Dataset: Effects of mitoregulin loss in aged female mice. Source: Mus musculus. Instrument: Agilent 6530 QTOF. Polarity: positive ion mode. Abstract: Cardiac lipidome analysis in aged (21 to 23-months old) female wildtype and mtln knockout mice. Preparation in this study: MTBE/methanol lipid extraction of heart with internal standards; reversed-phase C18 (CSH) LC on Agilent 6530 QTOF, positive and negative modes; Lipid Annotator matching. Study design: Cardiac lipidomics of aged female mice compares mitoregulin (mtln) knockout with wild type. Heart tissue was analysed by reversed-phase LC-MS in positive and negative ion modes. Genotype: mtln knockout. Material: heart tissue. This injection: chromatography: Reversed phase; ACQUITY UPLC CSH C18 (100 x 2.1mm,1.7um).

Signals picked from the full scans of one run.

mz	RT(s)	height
1610.143	430	1.3e4
1594.158	430	6.7e3
694.496	430	4.5e3
624.417	430	4.4e3
607.389	430	4.0e3
701.573	430	2.3e3
936.599	430	2.0e3
659.518	430	2.0e3
825.591	430	1.8e3
1498.087	431	9.1e3
708.513	431	4.8e3
1626.155	431	4.0e3
731.587	431	2.4e3
1604.163	431	2.1e4
724.528	431	1.5e4
838.568	431	1.3e4
1530.071	431	9.0e3
1636.159	431	3.4e3
1641.162	431	3.2e3
1632.148	431	2.6e3
842.572	432	1.2e4
1602.163	432	9.8e3
1526.110	432	7.5e3
1561.113	432	4.3e3
1547.108	432	3.6e3
1480.052	432	3.1e3
826.585	432	1.8e3
1000.702	432	1.7e3
859.597	433	2.8e3
885.699	433	2.3e3
827.615	433	2.0e3
1613.155	433	5.2e3
1553.128	433	3.4e3
829.553	433	2.8e3
1504.113	433	2.6e3
796.080	433	1.8e3
1631.157	433	1.8e3
852.607	433	1.8e3
1204.796	433	1.7e3
1609.157	434	4.4e3
1506.074	434	3.8e3
242.283	434	1.9e3
1585.155	435	7.0e3
547.394	435	1.7e3
828.553	436	5.3e3
1586.139	436	5.2e3
610.404	436	3.2e3
432.246	436	1.7e3
567.912	436	1.7e4
659.494	436	1.3e4
1134.812	436	6.8e3
439.999	436	3.5e3
1317.973	436	2.6e3
376.298	436	2.3e3
857.585	436	1.8e3
547.400	436	1.8e3
450.431	437	1.4e4
906.605	437	9.4e3
995.603	437	6.8e3
509.504	437	3.1e3
853.643	437	2.7e3
841.592	437	2.6e3
1537.180	438	1.3e4
1545.177	438	1.1e4
789.542	438	9.2e3
1511.166	438	5.1e3
1564.154	438	4.0e3
439.997	438	2.8e3
889.579	438	2.3e3
1519.151	438	1.5e4
1561.181	438	1.4e4
1506.202	438	1.3e4
1563.182	438	7.0e3
603.535	438	6.3e3
1482.061	438	3.5e3
738.510	438	2.7e3
743.604	439	2.4e4
692.559	439	1.4e4
1536.101	439	4.1e3
1469.119	439	3.4e3
1531.103	440	4.0e3
1505.160	440	2.5e3
1488.044	440	2.0e3
837.073	441	1.8e3
1464.042	441	2.3e4
1518.051	441	7.7e3
1021.621	441	3.8e3
750.748	442	2.3e4
849.647	442	1.3e4
730.552	442	1.9e3
1510.098	442	1.7e3
1494.084	443	3.7e3
1513.059	443	2.8e3
928.657	443	2.3e3
517.887	443	6.7e3
1520.090	443	4.5e3
1544.096	444	1.4e4
865.650	444	1.1e4
1034.762	444	6.5e3
433.330	444	3.1e3
619.441	444	2.8e3
1490.058	445	1.3e4
1589.147	445	2.5e3
718.572	446	1.9e4
800.558	446	3.5e3
1521.093	446	3.4e3
1574.105	446	3.0e3
475.379	446	1.7e3
1209.782	446	5.2e3
483.524	446	3.8e3
844.613	446	3.4e3
1517.088	447	1.3e4
861.641	447	1.2e4
396.420	447	1.1e4
1570.107	447	1.1e4
781.560	447	8.6e3
702.494	447	7.1e3
497.540	447	2.5e3
415.211	447	2.2e3
1597.132	447	2.2e3
1403.973	447	2.2e3
468.665	447	2.0e3
1587.130	447	1.9e3
875.664	448	9.1e3
1564.103	448	3.9e3
647.458	448	3.7e3
338.341	448	1.9e3
838.584	448	3.7e3
1192.801	448	3.3e3
1592.124	448	2.5e3
656.524	448	2.4e3
502.317	448	2.2e3
522.597	449	5.1e3
300.201	449	4.5e3
1578.115	449	3.1e3
283.175	449	2.9e3
391.284	449	2.8e3
195.122	450	1.1e4
765.544	450	8.2e3
288.289	450	7.2e3
134.117	450	7.2e3
801.083	450	5.0e3
1547.113	450	4.0e3
316.320	450	2.9e3
432.241	450	2.3e3
1162.771	450	2.3e3
1563.098	450	2.1e3
829.578	450	2.1e3
1590.127	450	1.8e3
118.086	450	1.1e4
239.148	450	8.7e3
224.127	450	6.5e3
1264.896	450	5.1e3
534.392	450	5.0e3
828.558	450	4.1e3
186.057	450	3.5e3
151.096	450	3.3e3
1278.908	450	3.3e3
222.112	450	3.2e3
344.228	450	3.0e3
194.117	450	2.8e3
1215.756	450	2.3e3
376.297	450	2.2e3
672.548	451	5.8e3
571.428	451	5.4e3
658.532	451	5.1e3
826.579	451	3.4e3
1200.783	451	3.2e3
802.578	451	2.8e3
256.175	451	2.3e3
872.558	452	8.7e3
711.567	453	1.2e4
1628.192	453	1.1e4
1606.173	453	1.0e4
1576.155	453	1.0e4
1618.170	453	5.0e3
1638.172	453	4.4e3
1624.135	453	2.7e3
1617.155	453	2.1e3
1600.133	453	1.4e4
954.606	453	1.1e4
1690.173	453	1.0e4
845.595	453	8.2e3
800.567	453	7.0e3
1262.390	453	4.5e3
1679.184	453	4.4e3
1644.190	454	9.0e3
935.721	454	4.3e3
149.142	455	5.0e3
149.029	456	5.2e3
837.267	457	2.3e4
1694.202	458	6.4e3
1626.152	459	9.9e3
745.592	460	1.8e4
754.546	460	1.7e4
1465.167	460	4.6e3
1458.088	460	3.7e3
1629.672	460	3.1e3
921.705	460	1.8e3
1484.104	461	1.2e4
